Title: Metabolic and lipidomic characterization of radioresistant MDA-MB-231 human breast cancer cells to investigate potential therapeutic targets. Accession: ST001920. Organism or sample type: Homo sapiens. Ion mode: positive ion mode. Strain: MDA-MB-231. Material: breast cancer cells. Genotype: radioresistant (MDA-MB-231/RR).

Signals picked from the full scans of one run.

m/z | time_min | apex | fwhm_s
629.4 | 1.29 | 1.6e4 | 2
626.0 | 1.29 | 1.6e4 | 2
576.3 | 1.29 | 1.6e4 | 3
1042.0 | 1.29 | 1.5e4 | 4
622.6 | 1.29 | 1.3e4 | 4
849.5 | 1.29 | 1.3e4 | 3
987.2 | 1.29 | 1.2e4 | 1
504.6 | 1.29 | 1.2e4 | 2
1071.8 | 1.29 | 1.2e4 | 2
578.3 | 1.29 | 2.3e4 | 4
631.1 | 1.29 | 2.0e4 | 3
821.2 | 1.29 | 1.9e4 | 3
824.4 | 1.29 | 1.8e4 | 5
616.8 | 1.29 | 1.7e4 | 4
624.4 | 1.29 | 1.6e4 | 5
631.8 | 1.29 | 1.5e4 | 4
733.0 | 1.29 | 1.5e4 | 1
1036.0 | 1.29 | 1.4e4 | 5
679.9 | 1.29 | 1.3e4 | 4
577.5 | 1.29 | 1.3e4 | 4
640.8 | 1.29 | 1.3e4 | 3
806.5 | 1.29 | 1.3e4 | 4
692.6 | 1.29 | 1.2e4 | 1
614.7 | 1.29 | 2.2e4 | 3
599.0 | 1.29 | 1.6e4 | 3
594.9 | 1.29 | 2.6e4 | 3
616.0 | 1.29 | 2.2e4 | 2
608.3 | 1.29 | 2.2e4 | 3
590.8 | 1.29 | 1.8e4 | 4
614.2 | 1.29 | 1.8e4 | 2
810.5 | 1.29 | 1.5e4 | 4
707.6 | 1.29 | 1.5e4 | 3
596.6 | 1.29 | 1.4e4 | 5
598.1 | 1.29 | 1.4e4 | 5
1072.6 | 1.29 | 1.4e4 | 2
630.4 | 1.29 | 1.3e4 | 3
649.1 | 1.29 | 1.3e4 | 2
826.0 | 1.29 | 1.3e4 | 2
590.5 | 1.29 | 1.3e4 | 4
647.0 | 1.29 | 1.2e4 | 3
